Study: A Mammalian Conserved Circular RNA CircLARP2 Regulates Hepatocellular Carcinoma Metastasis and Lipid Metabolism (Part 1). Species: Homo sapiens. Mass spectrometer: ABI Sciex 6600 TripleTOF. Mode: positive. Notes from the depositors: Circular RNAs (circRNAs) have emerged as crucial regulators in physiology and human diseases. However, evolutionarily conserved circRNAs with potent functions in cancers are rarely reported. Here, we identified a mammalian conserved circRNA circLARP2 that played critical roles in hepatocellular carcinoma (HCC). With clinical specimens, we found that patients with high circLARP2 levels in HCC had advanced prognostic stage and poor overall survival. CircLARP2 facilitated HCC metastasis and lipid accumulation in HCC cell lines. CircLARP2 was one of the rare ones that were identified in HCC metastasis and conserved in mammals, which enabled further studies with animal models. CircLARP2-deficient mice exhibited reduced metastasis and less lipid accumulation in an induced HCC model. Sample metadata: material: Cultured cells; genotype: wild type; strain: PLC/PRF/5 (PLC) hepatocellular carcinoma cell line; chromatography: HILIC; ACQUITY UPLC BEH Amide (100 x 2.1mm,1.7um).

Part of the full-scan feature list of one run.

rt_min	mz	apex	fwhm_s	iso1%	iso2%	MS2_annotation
1.78	429.2599	2.3e8	7	26	4
1.78	374.3619	1.5e8	7	24	3
1.78	453.3395	6.4e7	15	-	-
1.78	450.3203	4.0e7	8	28	-	C26H44NO5+
1.78	445.2341	3.7e7	7	25	6
1.84	530.3464	2.4e8	8	34	7	C31H48NO6+
1.84	452.3360	2.2e8	16	-	-	C26H46NO5+
1.84	400.3411	1.1e8	9	25	4	CAR 16:0, C23H45NO4 [M+H]+
1.84	485.2887	1.0e8	10	31	6	C29H41O6+
1.84	400.3774	6.1e7	9	27	-	C24H50NO3+
1.84	507.2707	5.7e7	11	28	5
1.84	407.2781	5.2e7	8	26	4
1.84	523.2445	3.7e7	10	32	-
1.84	502.3151	3.7e7	8	35	5	C29H44NO6+
1.90	496.3385	2.1e8	9	27	5	LPC 16:0, C24H50NO7P [M+H]+
1.91	356.3513	1.7e8	9	26	3
1.93	426.3566	6.3e7	7	29	4	CAR 18:1, C25H47NO4 [M+H]+
1.97	522.3543	2.2e8	9	29	5	C26H53NO7P+
1.97	544.3364	2.3e7	9	31	4
2.01	450.3204	8.0e7	8	28	-	C26H44NO5+
2.01	427.2445	2.2e7	8	29	-
2.13	480.3439	3.1e7	8	26	4	C24H51NO6P+
2.24	280.2629	2.6e7	8	21	2
2.49	402.3933	2.2e7	10	27	4
2.56	358.3670	1.0e8	10	24	3
2.68	524.3702	3.5e7	9	30	6	LPC 18:0, C26H54NO7P [M+H]+
2.77	256.2629	3.9e7	7	16	1
2.95	563.5498	2.2e7	9	39	7	C36H71N2O2+
2.97	282.2783	2.3e8	9	19	2	C18H36NO+
4.69	391.2831	8.1e7	8	25	4
4.69	436.3410	5.8e7	11	30	5
4.70	413.2650	1.9e8	9	26	4
4.70	803.5411	4.6e7	8	53	14
4.70	454.2917	3.6e7	9	27	4
6.23	338.3406	3.1e8	6	25	3	C22H44NO+
6.23	360.3226	6.4e7	8	22	3
6.23	675.6743	4.4e7	7	49	12	C44H87N2O2+
7.62	1356.7978	2.5e7	6	74	31	C65H118N3O26+
7.80	697.5234	5.2e7	7	43	10	C37H75N2NaO6P+
7.81	675.5414	2.8e8	6	42	9	C37H75N2O6P [M+H]+
7.83	778.5359	6.9e7	9	51	15	C44H76NO8P [M+H]+
7.91	678.5048	3.8e8	9	40	9	C36H72NO8P [M+H]+
7.91	700.4870	3.3e7	8	40	12	C36H72NNaO8P+
7.98	804.5515	2.2e8	7	51	15	C46H79NO8P+
7.98	723.5391	1.1e8	7	45	11	C39H77N2NaO6P+
8.00	701.5571	5.7e8	8	44	11	C39H77N2O6P [M+H]+
8.12	726.5025	5.3e7	9	43	-
8.13	704.5202	9.8e8	8	43	11	C38H75NO8P+
8.13	512.5025	2.4e8	7	35	6	C32H66NO3+
8.15	575.5020	2.4e7	9	42	10
8.16	754.5359	9.0e7	9	48	14
8.16	599.5018	7.2e7	8	44	8
8.26	1460.0657	2.3e7	4	93	42
8.28	902.5728	3.4e7	7	53	20	PI 38:5, C47H81O13P [M+NH4]+
8.28	885.5463	2.7e7	8	53	15	C47H81O13P [M+H]+
8.29	730.5357	1.1e9	11	44	11	C40H77NO8P+
8.29	625.5173	1.8e8	6	47	11	C41H69O4+
8.29	394.3457	1.3e8	6	32	4
8.29	830.5669	2.9e7	10	53	15
8.29	728.5207	2.5e7	7	43	-	C40H75NO8P+
8.30	677.5573	3.3e7	6	38	11	C37H77N2O6P [M+H]+
8.32	780.5516	1.2e8	10	52	14	C44H78NO8P [M+H]+
8.35	762.5049	2.5e7	8	49	14	C43H73NO8P+
8.39	752.5181	3.6e7	9	47	-	C40H76NO8P [M+Na]+
8.46	808.5690	2.4e7	7	44	9
8.50	689.5572	3.3e8	8	44	11
8.50	792.5516	4.1e7	8	48	14	C45H79NO8P+
8.50	711.5394	3.6e7	8	43	11
8.55	756.5515	2.5e8	22	46	12
8.58	692.5206	1.4e8	8	41	10	PC 29:0, C37H74NO8P [M+H]+
8.61	1249.7370	2.4e7	8	69	32
8.62	780.5514	3.7e8	6	51	14	C44H78NO8P [M+H]+
8.62	818.5674	3.3e7	6	56	17	C47H81NO8P+
8.72	664.5258	3.4e7	9	39	8	C36H75NO7P+
8.74	806.5671	1.2e8	12	47	27	C46H81NO8P+
8.76	718.5359	4.0e8	10	42	10
8.76	719.5691	4.3e7	7	47	11	C39H79N2O7P [M+H]+
8.76	740.5181	2.2e7	10	37	-
8.84	768.5516	4.7e7	5	49	15
8.84	690.5409	3.6e7	9	41	9	C38H77NO7P+
8.84	1087.6839	2.9e7	7	64	24
8.92	744.5515	3.4e8	15	45	12	C41H78NO8P [M+H]+
8.92	783.5707	6.5e7	18	-	-
8.92	1006.6648	2.9e7	8	59	19
8.94	1024.6753	7.9e7	8	58	21
8.94	1046.6572	5.2e7	8	59	20
8.95	520.5077	2.7e7	7	41	7	C34H66NO2+
8.96	738.5051	3.4e7	7	45	-
8.98	794.5668	4.2e7	10	48	13	C45H80NO8P [M+H]+
9.03	730.5360	2.2e8	7	44	-	C40H77NO8P+
9.03	764.5205	4.5e7	7	47	-	C43H75NO8P+
9.05	601.5177	3.7e7	6	41	10
9.08	651.5329	3.0e7	6	47	13	C43H72O5 [M+H-H2O]+
9.08	828.5494	2.9e7	7	54	17	C46H80NO8P [M+Na]+
9.09	806.5669	2.4e9	7	53	15	C46H81NO8P+
9.09	627.5336	3.0e7	9	43	11	C41H71O4+
9.11	1612.1293	7.8e7	4	107	66
9.12	1509.1342	1.2e8	5	99	51
9.14	764.5567	1.9e8	7	51	14	PC O-36:6, C44H78NO7P [M+H]+
9.14	1406.1395	1.5e8	6	87	44
9.14	770.5670	6.0e7	15	-	-	C43H80NO8P [M+H]+
9.17	1535.1505	3.2e7	7	83	48
9.18	703.5727	3.6e9	7	45	11
9.18	725.5549	4.8e7	10	43	-
9.18	771.5711	2.8e7	15	29	-
9.19	832.5826	8.0e8	9	54	17	C48H82NO8P [M+H]+
9.19	1409.1000	8.7e7	6	94	42
9.19	791.5764	3.2e7	9	-	-
9.21	706.5360	1.9e9	7	43	11	C38H77NO8P+
9.24	1412.0630	8.8e7	6	85	41
9.24	790.5727	6.3e7	8	-	-	C46H81NO7P+
9.25	1538.1117	4.5e7	7	108	52
9.25	728.5189	2.4e7	7	39	-
9.27	520.5079	2.6e7	8	37	-
9.27	776.5779	2.6e7	6	45	-
9.28	1438.0807	6.9e7	6	90	45
9.28	862.6232	3.2e7	8	-	-	Hex2Cer 34:1;O2, C46H87NO13 [M+H]+
9.29	836.5418	7.5e7	6	61	19	PS 40:6, C46H78NO10P [M+H]+
9.29	577.5176	4.2e7	5	37	10	C37H69O4+
9.29	651.5327	3.0e7	6	43	10	C43H72O5 [M+H-H2O]+
9.30	754.5339	2.8e7	11	49	-
9.32	603.5334	6.8e7	9	40	9	C39H71O4+
9.32	766.5726	6.2e7	7	48	9	C44H81NO7P+
9.32	678.5406	2.3e7	6	36	-	C37H76NO7P [M+H]+
9.36	732.5515	6.4e9	9	45	11
9.36	1464.0973	4.9e8	6	91	45
9.36	729.5883	5.4e7	9	45	16	C41H82N2O6P+
9.37	627.5332	2.0e8	8	46	11	C41H71O4+
9.37	904.5886	3.9e7	8	57	-
9.37	887.5616	3.7e7	8	48	18
9.40	1514.1134	5.5e7	7	95	-
9.44	782.5671	9.6e8	6	50	13
9.44	764.5205	1.8e8	6	51	13
9.44	623.5020	4.4e7	7	48	9	C41H68O5 [M+H-H2O]+
9.46	1490.1133	1.5e8	10	96	51
9.47	1540.1289	5.9e7	7	92	50
9.48	758.5670	3.7e9	16	47	12	C42H81NO8P+
9.50	762.5260	3.4e7	13	50	-	PS 34:1, C40H76NO10P [M+H]+
9.51	808.5828	5.8e8	8	52	14
9.51	1566.1443	3.3e7	7	100	53
9.53	722.5101	6.8e7	7	51	16	C41H73NO7P+
9.54	790.5356	2.0e8	6	50	13	C45H77NO8P+
9.54	577.5177	4.9e7	11	43	11	C37H69O4+
9.55	834.5985	1.1e8	9	52	17	C48H84NO8P [M+H]+
9.55	649.5174	4.4e7	7	47	-
9.58	1522.1164	2.7e7	6	102	63
9.61	790.5722	1.1e9	8	53	15	PC O-38:7, C46H80NO7P [M+H]+
9.61	720.5520	1.8e8	8	45	11	C39H79NO8P+
9.61	748.5253	2.3e7	8	47	-
9.63	1516.1288	1.4e8	5	90	43
9.63	1548.1343	7.7e7	5	95	52
9.63	1463.1496	2.5e7	5	63	24
9.64	540.5338	8.9e7	7	34	9
9.66	705.5886	5.4e8	6	45	11	C39H82N2O6P+
9.66	682.5601	1.2e8	5	46	10	C40H77NO8 [M+H-H2O]+
9.66	700.5704	7.0e7	5	44	10	HexCer 34:1;O2, C40H77NO8 [M+H]+
9.66	520.5078	5.2e7	7	39	6	C34H66NO2+
9.67	816.5878	5.9e8	8	51	-	C48H82NO7P [M+H]+
9.67	1574.1498	2.8e7	8	86	-
9.71	549.4865	9.3e7	8	37	8	C35H65O4+
9.71	1542.1447	4.6e7	8	92	46
9.71	820.5821	4.1e7	7	51	-	C47H83NO8P+
9.74	784.5828	2.0e9	8	50	14
9.74	740.5207	3.5e8	6	46	13	C41H75NO8P+
9.74	690.5053	2.5e8	6	41	9
9.74	770.5675	5.2e7	6	54	-	C43H81NO8P+
9.74	600.5054	3.9e7	6	20	-
9.74	846.5983	2.8e7	5	50	-
9.74	604.5366	2.5e7	7	16	-
9.74	788.5418	2.4e7	16	-	-	PS 36:2, C42H78NO10P [M+H]+
9.77	1474.1170	2.2e7	5	97	48
9.78	690.5410	5.5e8	8	41	-
9.78	599.5021	8.9e7	6	-	-
9.81	792.5879	9.1e8	6	50	14
9.81	717.5891	1.2e8	6	47	12	SM 35:1;O2, C40H81N2O6P [M+H]+
9.81	796.5824	4.2e7	7	51	14	C45H83NO8P+
9.82	716.5208	2.7e8	6	43	11	C39H75NO8P+
9.82	575.5022	9.7e7	7	38	-
9.82	629.5489	4.5e7	9	45	13	C41H73O4+
9.84	720.5519	4.2e8	7	44	10	C39H79NO8P+
9.85	818.6036	4.9e8	7	53	15
9.85	766.5362	2.7e8	8	48	13
9.85	834.5988	1.2e8	8	49	15	C48H84NO8P [M+H]+
9.85	808.5831	1.2e8	9	55	-
9.85	625.5176	6.2e7	9	49	13	C41H69O4+
9.89	1194.8154	6.7e7	6	75	36
9.90	792.5517	2.7e7	6	54	17	C45H79NO8P+
9.91	716.5564	8.3e8	7	46	-	C40H78NO7P [M+H]+
9.91	860.6146	3.2e7	8	62	21
9.93	766.5723	7.6e8	6	48	14	PC O-36:5, C44H80NO7P [M+H]+
9.94	1462.1196	3.4e7	8	90	46
9.94	1530.1454	2.1e7	8	88	49
9.95	692.5572	2.3e8	9	42	11	C38H79NO7P+
9.95	1492.1299	4.9e7	6	92	-
9.95	1512.1342	3.2e7	6	98	35
9.97	746.5672	2.2e9	9	47	11	C41H80NO8P [M+H]+
9.98	748.5255	9.4e8	7	47	13
9.98	607.5072	6.5e7	8	42	10	C41H67O3+
9.98	1496.0368	4.9e7	6	102	54
9.98	1494.0815	4.0e7	6	86	-
